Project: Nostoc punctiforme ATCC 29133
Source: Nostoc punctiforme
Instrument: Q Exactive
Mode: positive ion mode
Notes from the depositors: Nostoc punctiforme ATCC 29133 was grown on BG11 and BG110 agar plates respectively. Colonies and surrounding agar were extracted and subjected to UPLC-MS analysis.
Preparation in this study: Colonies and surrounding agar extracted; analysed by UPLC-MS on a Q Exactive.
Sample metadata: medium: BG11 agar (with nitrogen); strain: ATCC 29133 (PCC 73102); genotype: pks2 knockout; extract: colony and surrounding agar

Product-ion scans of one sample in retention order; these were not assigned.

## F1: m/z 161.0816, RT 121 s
mz = [55.935, 56.965, 57.936, 59.050, 72.938, 84.960, 90.948, 101.950, 113.963, 114.956, 116.952, 116.972, 117.980, 119.961, 121.016, 128.951, 132.967, 135.945, 137.970, 139.982, 146.961, 153.955]
intensity = [297, 53, 99, 80, 53, 234, 52, 1000, 49, 373, 51, 93, 119, 306, 52, 331, 170, 126, 126, 358, 129, 90]

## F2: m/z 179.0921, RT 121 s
mz = [56.965, 59.050, 84.938, 87.045, 96.938, 101.950, 111.968, 114.948, 114.956, 116.972, 126.972, 128.950, 132.967, 136.931, 139.026, 139.988, 140.951, 149.023, 154.941, 155.974, 156.975, 172.952]
intensity = [41, 203, 46, 46, 55, 109, 55, 49, 142, 226, 40, 50, 41, 329, 101, 38, 57, 50, 797, 417, 54, 1000]

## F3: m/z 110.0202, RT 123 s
mz = [56.965, 72.938, 77.999, 79.018, 86.007, 87.004, 88.005, 88.024, 96.010, 97.010]
intensity = [55, 27, 49, 78, 64, 1000, 68, 67, 168, 61]

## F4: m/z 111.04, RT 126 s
mz = [56.966, 67.055, 72.938, 77.999, 79.018, 86.007, 87.004, 88.005, 88.024, 89.002, 96.010, 97.010, 98.008]
intensity = [108, 21, 22, 40, 156, 33, 1000, 68, 138, 24, 176, 67, 29]

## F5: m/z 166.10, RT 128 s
mz = [84.960, 102.971, 116.966, 120.981, 124.087, 125.986, 139.982, 141.979, 142.966, 142.978, 143.997, 162.007, 166.097]
intensity = [1000, 202, 30, 85, 204, 55, 33, 52, 25, 23, 94, 20, 100]

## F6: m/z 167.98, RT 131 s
mz = [81.070, 84.960, 93.070, 95.086, 102.971, 107.086, 109.065, 116.966, 120.981, 123.080, 124.087, 125.986, 126.972, 128.951, 139.982, 140.951, 143.997, 144.961, 146.961, 151.111, 166.097, 167.977]
intensity = [31, 1000, 23, 25, 161, 46, 23, 60, 49, 30, 147, 53, 30, 36, 67, 24, 70, 28, 33, 22, 64, 131]

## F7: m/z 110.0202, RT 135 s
mz = [56.966, 67.055, 77.999, 79.018, 86.007, 87.004, 88.005, 88.023, 96.010, 97.010, 97.028]
intensity = [158, 50, 41, 226, 45, 1000, 78, 209, 193, 72, 34]

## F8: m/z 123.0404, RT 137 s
mz = [56.966, 70.013, 79.018, 81.015, 81.070, 82.014, 83.015, 88.024, 95.050, 97.029, 100.025, 100.050, 101.025, 101.049, 104.071, 109.056, 118.035, 119.036, 123.044]
intensity = [153, 58, 578, 24, 26, 331, 36, 562, 40, 46, 1000, 220, 142, 33, 39, 35, 378, 45, 24]

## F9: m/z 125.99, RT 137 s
mz = [56.966, 81.070, 84.011, 84.960, 86.993, 100.025, 101.025, 102.022, 102.970, 105.003, 118.035, 119.036, 120.033, 124.087]
intensity = [48, 35, 21, 1000, 25, 61, 56, 103, 116, 33, 27, 21, 48, 57]

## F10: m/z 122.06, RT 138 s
mz = [56.966, 70.013, 79.018, 82.014, 84.960, 88.024, 95.049, 97.029, 100.025, 100.050, 101.025, 104.071, 109.055, 118.035]
intensity = [145, 60, 589, 315, 37, 515, 21, 33, 1000, 240, 22, 24, 30, 369]

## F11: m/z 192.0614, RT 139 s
mz = [82.014, 86.993, 100.025, 105.003, 110.009, 118.035, 128.019, 129.020, 130.016, 146.029, 147.031]
intensity = [32, 37, 125, 45, 124, 58, 1000, 158, 32, 279, 47]

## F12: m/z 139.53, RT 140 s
mz = [56.966, 82.014, 100.025, 110.009, 116.966, 118.035, 128.019]
intensity = [85, 489, 1000, 25, 28, 255, 110]

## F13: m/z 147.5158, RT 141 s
mz = [68.983, 82.014, 84.960, 86.956, 86.993, 87.994, 88.953, 88.991, 100.025, 101.025, 102.022, 105.003, 107.001, 110.009, 111.010, 112.006, 118.035, 128.019, 129.020, 130.016]
intensity = [75, 91, 178, 21, 122, 22, 118, 27, 201, 31, 47, 110, 26, 198, 30, 51, 82, 1000, 204, 244]

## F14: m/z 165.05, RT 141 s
mz = [82.014, 83.015, 84.012, 84.960, 100.025, 101.025, 102.022, 102.970, 118.035, 119.036, 120.032, 123.040, 124.087, 125.986, 142.035, 143.996]
intensity = [279, 51, 51, 1000, 507, 75, 98, 48, 117, 21, 23, 30, 34, 81, 76, 31]

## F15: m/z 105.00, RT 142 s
mz = [56.966, 60.958, 62.024, 64.955, 68.983, 69.983, 71.030, 72.028, 80.035, 81.015, 81.033, 82.014, 84.016, 84.960, 86.993, 87.994, 90.020, 100.025, 101.025, 102.022, 102.970, 105.003]
intensity = [177, 150, 48, 34, 269, 36, 1000, 270, 405, 95, 121, 83, 30, 389, 501, 71, 54, 249, 50, 63, 45, 688]

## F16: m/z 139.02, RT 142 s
mz = [56.965, 68.953, 68.983, 80.945, 82.014, 84.960, 86.993, 97.992, 98.956, 98.976, 100.025, 101.025, 102.022, 105.003, 110.009, 112.006, 115.012, 116.966, 118.035, 128.019, 129.020, 130.016]
intensity = [847, 70, 80, 75, 369, 203, 110, 104, 22, 37, 1000, 38, 32, 93, 162, 26, 26, 212, 355, 1000, 125, 116]

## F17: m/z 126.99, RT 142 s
mz = [56.965, 68.983, 82.014, 84.960, 86.993, 100.025, 102.022, 102.971, 105.004, 110.009, 118.035]
intensity = [41, 641, 650, 1000, 484, 654, 39, 44, 208, 341, 112]

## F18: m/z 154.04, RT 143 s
mz = [68.983, 69.983, 70.980, 82.014, 83.015, 84.012, 87.994, 88.991, 100.025, 101.025, 102.022, 107.001, 110.009, 111.010, 112.006, 120.032, 128.019, 129.020, 130.017, 131.020, 147.031, 148.027]
intensity = [43, 80, 136, 41, 121, 260, 54, 122, 64, 124, 325, 56, 43, 153, 320, 63, 133, 496, 1000, 35, 63, 112]

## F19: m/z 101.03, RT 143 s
mz = [56.966, 58.029, 69.034, 70.013, 79.018, 82.014, 84.012, 88.024, 97.029]
intensity = [1000, 24, 20, 76, 561, 105, 22, 442, 25]

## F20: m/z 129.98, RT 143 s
mz = [68.983, 69.983, 70.980, 82.014, 83.015, 84.012, 84.960, 86.993, 87.994, 88.953, 88.991, 100.025, 101.025, 102.022, 105.003, 106.005, 107.001, 110.009, 111.010, 112.006, 118.035, 128.019]
intensity = [776, 212, 247, 709, 159, 244, 46, 647, 125, 76, 192, 820, 189, 264, 268, 56, 101, 316, 72, 102, 135, 1000]

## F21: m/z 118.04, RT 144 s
mz = [56.966, 58.998, 68.953, 72.028, 77.009, 82.014, 83.015, 100.025, 101.025]
intensity = [117, 54, 73, 25, 34, 261, 34, 1000, 146]

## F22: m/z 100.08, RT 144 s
mz = [56.966, 58.029, 58.998, 60.958, 69.034, 70.013, 71.030, 78.037, 79.018, 82.014, 83.015, 87.004, 87.043, 88.024, 97.029]
intensity = [1000, 55, 30, 20, 36, 73, 31, 22, 501, 241, 36, 24, 23, 380, 23]

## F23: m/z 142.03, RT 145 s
mz = [79.018, 82.014, 83.015, 84.012, 84.960, 88.024, 100.025, 101.025, 102.022, 102.971, 118.035, 119.036, 120.032, 125.986]
intensity = [56, 441, 65, 88, 1000, 57, 736, 123, 158, 58, 157, 28, 32, 21]

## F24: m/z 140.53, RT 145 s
mz = [56.966, 82.014, 83.015, 100.025, 101.025, 110.009, 118.035, 119.036, 128.019]
intensity = [82, 539, 68, 1000, 141, 31, 246, 37, 98]

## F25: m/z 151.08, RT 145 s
mz = [68.983, 82.014, 83.015, 86.993, 100.025, 101.025, 105.003, 110.009, 111.010, 112.006, 118.035, 128.019, 129.020, 130.016, 146.030, 147.031]
intensity = [152, 269, 28, 119, 257, 34, 36, 386, 57, 24, 41, 1000, 173, 71, 109, 22]

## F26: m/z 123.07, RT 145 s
mz = [56.966, 70.013, 79.018, 82.014, 83.015, 84.012, 84.960, 86.993, 88.024, 97.029, 100.025, 100.050, 101.025, 101.049, 102.022, 105.004, 109.055, 118.035, 119.036]
intensity = [125, 70, 343, 649, 81, 24, 34, 28, 367, 20, 1000, 168, 117, 26, 26, 23, 25, 199, 28]

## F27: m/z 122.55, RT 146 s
mz = [56.966, 58.999, 68.983, 70.013, 79.018, 82.014, 83.015, 84.960, 86.993, 88.024, 97.029, 100.025, 100.050, 101.025, 101.049, 105.003, 118.035, 119.036]
intensity = [119, 24, 24, 65, 418, 719, 74, 68, 40, 338, 35, 1000, 135, 135, 22, 22, 184, 26]

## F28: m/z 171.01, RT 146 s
mz = [68.983, 82.014, 84.960, 86.993, 88.953, 100.025, 101.025, 102.022, 105.003, 110.009, 111.010, 112.006, 118.035, 118.984, 128.019, 129.020, 130.016, 146.029, 147.030, 148.027]
intensity = [44, 64, 142, 52, 116, 113, 26, 31, 22, 254, 73, 92, 37, 23, 1000, 314, 390, 176, 47, 77]

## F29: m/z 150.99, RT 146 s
mz = [68.983, 82.014, 83.015, 86.993, 100.025, 101.025, 105.003, 110.009, 111.010, 118.035, 128.019, 129.020, 146.030]
intensity = [153, 255, 30, 105, 258, 34, 35, 361, 56, 38, 1000, 143, 110]

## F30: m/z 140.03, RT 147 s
mz = [56.965, 82.014, 84.960, 100.025, 110.009, 118.035, 123.040, 128.019]
intensity = [97, 558, 24, 1000, 36, 259, 21, 125]

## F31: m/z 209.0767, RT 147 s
mz = [84.960, 102.970, 120.981, 125.986, 138.991, 143.997, 145.009, 146.010, 146.029, 158.066, 162.007, 163.020, 164.021, 176.076, 186.061, 187.062, 204.071]
intensity = [1000, 261, 127, 85, 23, 203, 180, 27, 42, 47, 44, 226, 32, 48, 147, 30, 46]

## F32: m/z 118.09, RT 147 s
mz = [56.966, 58.998, 68.953, 72.028, 77.009, 82.014, 83.015, 100.025, 101.025, 102.022, 118.086]
intensity = [102, 48, 83, 27, 42, 184, 25, 1000, 139, 35, 209]

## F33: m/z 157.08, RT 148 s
mz = [55.935, 56.966, 68.983, 82.014, 84.960, 86.993, 90.977, 97.992, 98.976, 100.025, 105.003, 110.009, 112.967, 118.035, 128.019, 128.951, 129.020, 130.017, 135.946, 146.030, 146.961, 157.083]
intensity = [86, 117, 60, 85, 462, 113, 554, 74, 79, 257, 122, 155, 89, 124, 1000, 141, 136, 164, 73, 229, 67, 652]

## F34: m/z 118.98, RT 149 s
mz = [56.965, 58.998, 68.953, 77.009, 79.018, 82.014, 83.015, 84.012, 84.960, 88.023, 91.055, 100.025, 101.025, 102.022, 108.039]
intensity = [26, 54, 94, 43, 37, 195, 31, 35, 30, 30, 24, 1000, 153, 196, 20]

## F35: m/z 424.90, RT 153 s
mz = [90.977, 158.963, 220.934, 221.937, 288.921]
intensity = [824, 28, 1000, 38, 132]

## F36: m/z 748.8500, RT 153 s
mz = [158.964, 204.956, 205.958, 226.951, 227.954, 272.944, 273.945, 274.941, 288.921, 340.931]
intensity = [815, 189, 36, 1000, 32, 817, 152, 59, 30, 68]

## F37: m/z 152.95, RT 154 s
mz = [68.983, 70.980, 82.014, 83.015, 84.012, 86.993, 87.994, 88.991, 100.025, 101.025, 102.022, 105.003, 110.009, 111.010, 112.006, 118.035, 128.019, 129.020, 130.016, 146.029, 147.031, 148.026]
intensity = [127, 39, 216, 46, 56, 130, 30, 35, 294, 62, 75, 62, 263, 56, 67, 82, 1000, 244, 297, 144, 32, 35]

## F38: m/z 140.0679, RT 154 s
mz = [56.965, 74.097, 82.014, 100.025, 101.025, 114.089, 118.035, 119.036, 128.019, 140.068]
intensity = [130, 243, 250, 1000, 30, 38, 458, 21, 35, 592]

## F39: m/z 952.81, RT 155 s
mz = [158.964, 204.956, 226.951, 227.954, 272.943, 273.945, 274.941, 288.921, 340.931, 341.932, 362.925, 408.918, 430.912]
intensity = [298, 55, 1000, 35, 487, 79, 34, 20, 108, 22, 58, 90, 23]

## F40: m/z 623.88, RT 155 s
mz = [90.977, 158.964, 159.967, 204.957, 220.934, 226.951, 227.954, 272.944, 273.945, 274.941, 288.921, 340.931, 350.891, 362.924]
intensity = [828, 708, 21, 77, 56, 1000, 39, 301, 57, 46, 43, 41, 33, 27]

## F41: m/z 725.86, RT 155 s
mz = [158.964, 204.956, 226.951, 227.954, 272.943, 273.945, 274.941, 288.921, 294.938, 340.931, 362.925, 408.918]
intensity = [542, 125, 1000, 32, 340, 54, 36, 26, 21, 53, 65, 45]

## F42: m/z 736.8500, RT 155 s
mz = [158.964, 226.951, 227.954, 294.938, 362.925, 430.913]
intensity = [406, 1000, 42, 40, 145, 48]

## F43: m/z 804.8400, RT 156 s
mz = [158.964, 226.951, 227.954, 272.943, 288.921, 294.938, 362.925, 430.913]
intensity = [316, 1000, 37, 26, 22, 54, 249, 114]

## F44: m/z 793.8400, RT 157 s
mz = [158.964, 204.956, 226.951, 227.954, 232.907, 248.881, 272.944, 273.945, 274.941, 294.938, 300.894, 316.868, 340.931, 362.925, 408.918, 430.913]
intensity = [400, 63, 1000, 34, 33, 77, 294, 44, 30, 32, 66, 89, 65, 121, 87, 35]

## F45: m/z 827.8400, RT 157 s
mz = [158.964, 204.957, 226.951, 227.954, 272.943, 273.945, 274.941, 288.921, 294.938, 340.931, 352.844, 362.925, 408.918, 420.830, 430.852, 430.913]
intensity = [364, 32, 1000, 29, 200, 44, 36, 35, 42, 66, 31, 159, 100, 55, 21, 57]

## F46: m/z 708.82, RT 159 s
mz = [158.964, 164.920, 226.951, 232.907, 300.894, 301.897, 302.891, 322.886, 368.882, 374.838, 436.869, 442.825, 510.813, 578.801, 646.789]
intensity = [44, 148, 37, 639, 1000, 35, 28, 26, 257, 28, 38, 86, 113, 77, 29]

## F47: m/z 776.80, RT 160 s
mz = [90.977, 158.964, 164.920, 226.951, 232.907, 300.894, 301.897, 302.891, 368.881, 442.826]
intensity = [237, 99, 189, 41, 1000, 865, 30, 21, 100, 24]

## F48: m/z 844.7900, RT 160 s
mz = [226.951, 232.907, 300.894, 301.897, 322.886, 368.882, 369.884, 436.869, 442.826, 504.857, 510.813, 578.800, 646.787, 714.776]
intensity = [62, 320, 1000, 32, 29, 587, 32, 256, 29, 37, 83, 100, 97, 51]

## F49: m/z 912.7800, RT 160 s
mz = [158.964, 164.920, 226.951, 232.907, 300.894, 301.897, 302.892, 322.885, 368.882, 369.884, 436.869, 442.825, 504.856, 510.813, 578.801, 646.788, 714.772]
intensity = [72, 59, 76, 302, 1000, 35, 21, 36, 609, 29, 272, 28, 44, 75, 92, 103, 49]

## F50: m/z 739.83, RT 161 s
mz = [158.964, 159.967, 164.919, 216.922, 226.951, 227.954, 228.955, 232.907, 242.925, 300.894, 302.893, 352.896, 362.925, 368.882, 369.885, 370.880, 436.869, 437.872, 438.869, 504.856, 506.854, 572.845]
intensity = [964, 31, 58, 45, 1000, 76, 54, 226, 44, 854, 50, 36, 72, 832, 45, 62, 854, 39, 63, 429, 29, 119]

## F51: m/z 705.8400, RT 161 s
mz = [158.964, 159.967, 160.968, 164.920, 216.922, 226.951, 227.954, 228.955, 232.908, 300.894, 362.925, 368.882, 370.880, 436.869, 438.869, 504.856, 572.845]
intensity = [720, 70, 44, 29, 26, 1000, 204, 130, 112, 385, 29, 363, 24, 307, 22, 122, 31]

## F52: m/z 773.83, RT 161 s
mz = [158.964, 159.967, 160.968, 164.920, 216.922, 226.951, 227.954, 228.955, 232.908, 242.924, 294.938, 300.894, 362.926, 368.882, 370.880, 436.869, 437.872, 438.868, 504.856, 572.845]
intensity = [532, 46, 29, 20, 21, 1000, 175, 116, 64, 26, 20, 258, 53, 274, 22, 364, 25, 23, 213, 64]

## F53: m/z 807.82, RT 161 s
mz = [158.964, 164.920, 216.922, 226.951, 227.954, 228.955, 232.909, 242.924, 294.938, 300.894, 302.892, 352.897, 362.925, 368.881, 430.913, 436.869, 437.871, 438.866, 504.856, 505.859, 572.844, 640.831]
intensity = [642, 39, 71, 1000, 59, 44, 113, 73, 40, 480, 33, 56, 122, 537, 54, 681, 37, 51, 483, 40, 190, 37]

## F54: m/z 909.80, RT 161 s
mz = [158.964, 159.967, 216.922, 226.951, 227.954, 228.955, 232.907, 242.925, 294.938, 300.894, 352.897, 362.925, 363.928, 368.881, 420.884, 430.913, 436.869, 504.856, 572.844, 640.831]
intensity = [345, 24, 23, 1000, 158, 95, 22, 34, 33, 102, 28, 127, 24, 123, 23, 53, 208, 224, 129, 29]

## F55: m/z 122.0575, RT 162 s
mz = [56.965, 63.975, 64.978, 79.019, 80.014, 80.948, 88.024, 122.058]
intensity = [68, 38, 34, 353, 36, 241, 424, 1000]

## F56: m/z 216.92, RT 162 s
mz = [80.948, 82.945, 90.977]
intensity = [1000, 103, 366]

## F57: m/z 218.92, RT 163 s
mz = [80.948, 82.945, 90.977, 92.046]
intensity = [1000, 872, 567, 22]

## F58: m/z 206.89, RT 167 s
mz = [80.948, 82.945, 90.977]
intensity = [1000, 125, 90]

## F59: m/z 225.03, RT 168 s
mz = [62.982, 80.948, 90.977, 104.992, 107.967, 116.992, 135.003, 158.964, 161.018, 189.013, 207.023]
intensity = [57, 33, 1000, 128, 27, 61, 118, 47, 21, 28, 166]

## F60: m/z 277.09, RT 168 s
mz = [80.948, 82.945, 90.977, 107.967, 115.036, 123.941, 140.959, 149.023, 164.930, 277.088]
intensity = [371, 302, 102, 128, 10, 11, 24, 26, 57, 1000]

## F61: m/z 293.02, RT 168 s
mz = [62.982, 80.948, 82.945, 90.977, 104.992, 107.967, 116.992, 135.003, 140.959, 158.964, 161.018, 164.920, 189.013, 207.023, 208.027, 225.034, 226.038]
intensity = [26, 1000, 317, 430, 62, 344, 27, 115, 23, 131, 29, 71, 22, 700, 46, 325, 26]

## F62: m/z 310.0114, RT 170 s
mz = [62.982, 104.992, 107.967, 116.992, 118.972, 135.003, 140.959, 161.018, 189.013, 207.023, 208.027, 225.034, 226.038]
intensity = [75, 204, 27, 127, 30, 323, 67, 64, 92, 1000, 64, 224, 25]

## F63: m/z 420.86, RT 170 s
mz = [107.967, 160.097, 164.920, 165.926, 166.915, 192.943, 233.020, 249.897, 250.034, 251.031, 251.894, 273.012]
intensity = [336, 27, 1000, 22, 27, 20, 106, 446, 20, 178, 26, 52]
